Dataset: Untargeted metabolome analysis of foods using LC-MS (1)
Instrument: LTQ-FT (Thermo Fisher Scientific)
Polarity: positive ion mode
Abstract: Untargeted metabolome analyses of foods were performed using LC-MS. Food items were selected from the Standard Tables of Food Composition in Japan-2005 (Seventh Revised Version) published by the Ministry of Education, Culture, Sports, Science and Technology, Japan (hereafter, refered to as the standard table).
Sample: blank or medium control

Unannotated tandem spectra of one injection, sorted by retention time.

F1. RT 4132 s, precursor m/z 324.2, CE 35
212.1 2
268.1 100
306.0 1

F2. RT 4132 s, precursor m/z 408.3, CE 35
201.1 10
210.9 9
265.3 30
311.3 23
333.3 39
336.7 20
350.1 7
359.2 19
366.9 15
372.9 39
377.1 10
390.2 86
391.2 100

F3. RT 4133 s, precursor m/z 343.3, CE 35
135.2 2
209.1 1
247.2 1
269.1 3
282.8 1
294.4 2
302.1 2
307.3 6
312.4 1
325.3 100
326.3 3

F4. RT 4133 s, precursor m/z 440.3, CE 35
141.0 16
157.1 11
184.8 28
194.9 10
215.4 6
217.4 24
219.2 6
239.2 13
243.0 7
249.7 11
255.1 14
264.9 10
276.9 12
293.5 9
297.5 14
299.2 23
303.4 12
317.2 5
319.2 23
334.5 61
353.4 5
369.4 12
378.6 19
391.2 11
404.6 100
408.6 18
413.2 21
422.3 66
433.4 9

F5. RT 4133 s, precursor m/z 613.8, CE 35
248.4 100
484.3 80
539.3 96
568.0 39

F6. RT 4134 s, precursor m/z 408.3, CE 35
141.1 12
173.0 10
197.2 23
199.0 14
222.2 9
222.9 6
225.0 21
245.4 24
264.8 14
265.4 24
275.5 11
320.4 20
337.3 42
341.2 26
347.2 12
363.1 12
367.0 6
376.2 20
390.1 18
391.5 100

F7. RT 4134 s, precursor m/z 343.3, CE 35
114.9 2
131.4 1
172.9 2
301.1 2
307.5 5
309.4 3
320.0 4
323.5 3
324.8 10
325.4 100

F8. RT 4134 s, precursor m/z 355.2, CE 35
163.3 3
166.9 5
191.2 2
193.3 1
202.4 3
205.2 4
214.7 2
229.2 2
231.4 2
261.2 2
265.4 1
269.5 4
291.1 1
293.2 1
313.7 23
314.6 2
319.1 1
337.3 100

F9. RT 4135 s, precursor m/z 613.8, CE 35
197.3 23
324.0 42
389.4 43
452.6 18
469.1 10
546.3 55
555.4 20
563.1 33
567.2 100
568.3 20
595.0 20
595.9 28

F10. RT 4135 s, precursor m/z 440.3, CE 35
132.9 20
153.1 9
155.1 16
183.2 10
196.9 10
213.3 7
214.1 7
252.8 7
265.0 12
281.1 11
295.2 19
344.9 10
351.5 47
363.1 13
369.4 7
376.8 31
378.1 8
379.9 5
382.8 20
384.4 43
388.5 11
396.1 49
397.6 21
404.8 100
422.3 44
423.3 12
431.2 44

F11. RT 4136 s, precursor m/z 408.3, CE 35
119.1 5
123.2 7
130.9 7
135.0 13
148.9 7
155.1 6
156.9 7
183.2 12
201.4 8
209.0 13
236.1 5
241.1 9
251.3 10
255.5 7
256.9 8
265.6 7
269.0 7
285.1 5
303.4 6
307.1 8
316.6 10
320.6 7
323.4 9
334.4 9
337.3 43
341.2 33
345.2 9
355.8 18
359.2 26
365.0 8
367.3 9
368.2 15
372.2 30
372.9 14
390.4 100
391.3 53

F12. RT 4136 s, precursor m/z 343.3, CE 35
173.1 1
203.2 1
294.1 2
299.1 3
300.9 2
307.5 8
308.9 1
325.4 100
326.7 2

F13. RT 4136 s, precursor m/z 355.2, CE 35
105.2 4
143.2 1
157.2 5
166.0 5
171.0 2
189.1 3
225.0 3
226.0 1
243.4 1
253.2 3
257.3 6
277.3 2
295.2 3
301.2 1
305.1 4
309.1 3
310.3 4
313.3 7
314.0 36
327.3 8
331.7 4
337.2 100
338.6 1

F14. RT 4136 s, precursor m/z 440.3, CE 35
173.1 49
211.4 18
245.3 63
257.4 46
267.6 34
294.3 13
352.3 100
353.4 24
387.3 21
391.3 34
405.1 52
422.6 98

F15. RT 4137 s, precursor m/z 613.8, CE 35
306.1 22
309.4 41
381.3 18
396.1 15
399.4 29
497.4 71
506.3 28
510.5 9
531.2 71
547.2 23
568.1 100
577.3 84
595.4 71
596.0 14
597.3 56

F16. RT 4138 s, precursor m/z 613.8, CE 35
207.1 13
293.2 8
312.4 9
319.9 25
355.3 18
366.3 28
452.4 19
481.5 11
483.3 5
495.2 7
499.1 21
515.5 19
543.1 30
546.0 43
564.9 22
570.4 14
577.3 18
582.4 7
595.3 85
596.5 100
612.2 38

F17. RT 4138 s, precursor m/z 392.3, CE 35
119.0 7
127.2 9
139.1 8
148.9 99
149.9 88
151.2 17
159.2 30
163.0 13
167.1 20
168.1 18
174.9 10
179.2 20
183.1 13
211.2 23
213.3 9
219.3 11
245.1 10
250.1 29
260.7 37
261.4 22
273.3 26
278.1 26
278.9 89
280.0 100
290.3 15
306.0 18
321.1 7
325.1 15
334.4 14
339.0 58
343.2 53
356.9 40
360.0 13
361.3 13
374.2 27
375.3 62

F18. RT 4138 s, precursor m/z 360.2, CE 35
113.2 6
121.1 4
136.0 14
151.3 14
158.9 5
175.2 9
183.1 5
191.2 5
199.0 6
207.2 8
211.2 19
223.3 4
225.2 17
227.0 5
242.0 4
246.2 10
247.2 5
256.1 7
265.2 18
267.2 11
271.2 43
275.3 36
283.1 6
287.1 6
289.5 4
293.4 26
296.6 9
297.2 10
301.2 8
310.5 30
311.2 25
319.3 18
324.8 86
341.1 11
342.2 100
342.9 47

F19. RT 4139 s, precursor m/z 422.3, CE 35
125.0 9
141.1 13
147.4 15
167.0 17
173.2 7
183.8 11
199.0 17
220.2 20
221.1 15
238.9 13
246.1 12
257.4 13
261.2 59
263.6 18
271.5 8
279.7 7
283.3 22
294.3 18
307.0 35
311.3 94
320.3 5
334.1 5
337.3 93
355.1 7
359.4 6
369.5 9
377.3 15
380.9 8
387.0 26
394.6 7
404.4 100
405.3 26

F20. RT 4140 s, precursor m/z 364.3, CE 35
113.0 100
139.5 59
225.3 87
257.9 45

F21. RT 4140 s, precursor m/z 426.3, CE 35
171.2 57
323.2 100
369.1 82
385.3 30

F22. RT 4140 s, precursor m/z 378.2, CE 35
122.7 23
127.2 27
136.9 13
141.0 11
143.0 27
147.0 22
153.1 36
154.7 16
156.4 16
161.2 35
163.1 19
178.8 29
187.4 21
201.3 12
207.3 28
216.4 17
225.4 30
246.1 14
249.4 19
251.5 24
282.4 27
289.0 47
291.3 60
309.4 53
319.3 24
328.0 26
329.0 71
332.6 21
333.9 13
342.4 63
343.1 55
344.2 10
354.8 11
359.9 68
360.9 100
361.6 31

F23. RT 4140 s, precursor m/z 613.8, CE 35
437.5 14
487.6 18
498.2 15
522.1 16
577.3 54
595.1 100

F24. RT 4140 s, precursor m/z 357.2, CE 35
147.0 2
167.4 2
173.1 2
177.1 2
186.9 4
203.4 3
209.0 7
225.4 4
239.3 3
254.8 2
263.6 5
293.4 1
308.5 2
311.9 8
321.4 11
339.2 100
339.8 1

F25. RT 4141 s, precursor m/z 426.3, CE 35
142.1 42
237.6 100
281.3 66
330.9 57
389.2 73
408.5 97

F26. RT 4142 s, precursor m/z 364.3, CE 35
112.9 8
119.1 11
120.8 5
125.1 7
133.1 9
135.2 9
140.7 9
147.1 5
148.5 7
153.1 13
183.0 9
187.2 9
195.1 25
196.1 9
201.1 9
223.2 15
232.5 6
237.2 19
256.2 22
259.0 7
270.9 5
275.3 7
287.5 7
295.4 35
297.1 6
300.9 11
305.4 15
311.2 16
315.1 31
320.2 8
327.9 22
329.3 27
343.1 14
346.0 100
346.8 41
347.5 12

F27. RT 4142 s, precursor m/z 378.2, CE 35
123.1 4
126.9 10
131.0 5
136.8 9
139.2 6
140.9 13
143.0 11
147.1 14
158.9 8
165.2 20
168.9 8
171.2 7
193.3 4
203.1 8
205.8 4
207.0 5
212.6 9
225.0 5
238.6 6
243.1 6
264.4 8
284.3 7
291.2 5
300.7 5
309.5 14
311.1 14
318.2 9
319.2 11
320.2 4
333.3 14
336.4 8
337.1 8
343.0 100
353.8 7
360.3 65
361.2 78

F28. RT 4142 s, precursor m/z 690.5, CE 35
408.0 19
466.4 100
644.5 48
672.4 67

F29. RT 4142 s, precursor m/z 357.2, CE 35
203.1 2
204.6 2
209.2 2
227.4 1
237.2 1
241.3 1
245.4 3
261.4 1
263.2 2
287.4 2
297.4 2
303.1 3
308.3 1
315.0 2
315.9 2
321.4 11
325.2 1
335.4 1
339.3 100
341.3 2

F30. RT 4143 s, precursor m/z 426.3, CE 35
131.1 13
135.1 90
147.5 14
169.0 30
219.1 58
223.4 17
244.8 23
251.1 48
258.8 21
260.6 12
272.5 23
278.4 20
302.1 37
303.1 46
323.6 38
326.1 35
333.5 46
339.2 76
349.3 30
364.2 20
365.6 31
367.2 18
380.1 57
384.8 23
386.0 45
390.9 28
406.3 11
408.8 100
416.6 21

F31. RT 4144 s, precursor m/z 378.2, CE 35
113.0 13
120.9 7
133.1 9
151.2 8
161.0 11
163.4 13
177.1 8
203.2 20
225.3 8
228.1 31
250.6 16
263.5 10
288.9 17
295.1 20
342.7 100
359.4 27
360.5 48
361.3 53

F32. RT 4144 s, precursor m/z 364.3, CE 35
112.1 24
121.0 34
123.1 53
155.1 31
156.2 24
165.2 65
197.1 63
200.9 24
205.1 40
233.6 58
276.2 57
277.4 29
287.2 66
288.4 66
315.4 53
323.0 100
329.1 35
346.3 63

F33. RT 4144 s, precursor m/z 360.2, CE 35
135.2 6
147.0 8
156.8 6
171.1 4
186.9 21
197.2 8
207.1 24
212.3 5
213.1 5
218.9 8
223.3 13
224.2 7
225.3 24
227.1 5
233.4 5
247.3 6
249.4 8
251.4 4
252.2 4
257.4 4
263.4 7
265.3 7
267.1 11
271.3 9
275.2 13
281.2 7
283.0 9
284.7 29
289.2 17
293.1 6
310.9 7
324.7 64
336.5 6
342.1 100
343.0 53
351.6 11

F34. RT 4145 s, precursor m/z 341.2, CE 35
107.2 2
120.8 3
135.2 1
143.0 2
145.1 1
151.0 2
154.8 2
160.9 4
165.1 2
179.3 2
180.9 4
205.0 1
211.2 6
237.2 3
247.1 2
260.2 2
265.5 1
271.0 5
299.1 1
305.0 7
312.9 5
323.3 100

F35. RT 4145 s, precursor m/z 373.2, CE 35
132.7 1
137.0 2
139.2 2
157.2 2
158.9 2
161.2 5
171.1 2
173.1 8
177.2 3
198.5 2
201.3 1
210.8 2
215.1 3
239.3 3
253.0 2
265.3 4
271.0 3
279.3 13
281.2 7
291.5 3
299.2 3
310.4 6
311.3 16
312.6 4
324.0 2
327.0 4
328.3 6
331.1 2
332.0 2
337.3 20
344.6 1
348.5 4
349.8 1
353.4 2
355.2 100
356.2 4

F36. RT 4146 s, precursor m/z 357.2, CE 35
161.0 1
175.3 1
245.2 10
254.9 2
263.1 3
297.2 6
299.2 1
307.7 2
309.3 1
315.7 3
321.4 2
339.2 100
340.2 2
341.2 2
345.1 1

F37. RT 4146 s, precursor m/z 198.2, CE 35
66.9 2
68.8 10
70.8 8
72.0 23
79.1 10
80.8 18
82.8 100
84.8 6
85.6 2
93.0 35
95.1 38
97.0 80
99.0 3
100.0 53
107.0 38
109.0 27
110.8 22
114.1 12
121.1 26
125.3 15
127.9 24
134.7 3
137.9 4
142.2 25
144.0 3
152.1 7
154.2 19
156.1 18
156.9 20
163.0 52
170.1 4
170.9 4
177.1 3
180.2 53
181.2 18

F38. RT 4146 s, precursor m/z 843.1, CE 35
261.5 42
505.6 54
532.4 59
572.2 100

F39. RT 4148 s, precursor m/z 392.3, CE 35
127.1 30
149.1 71
150.1 100
166.9 64
195.2 13
236.1 12
249.3 13
273.4 8
278.9 16
280.1 47
301.3 7
306.1 8
323.3 27
329.1 20
342.7 73
343.4 49
362.4 32
374.2 30
375.6 42

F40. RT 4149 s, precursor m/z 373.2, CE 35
124.9 4
141.0 5
165.1 3
171.8 2
173.0 2
199.2 3
211.2 1
215.2 2
223.1 1
225.3 5
233.3 4
255.1 3
257.1 5
265.1 5
273.1 3
279.2 8
281.3 16
299.0 10
300.8 3
317.2 2
324.3 2
327.2 10
337.2 21
338.2 1
339.4 4
341.6 2
345.0 2
355.2 100
356.0 16
363.9 2
371.3 3
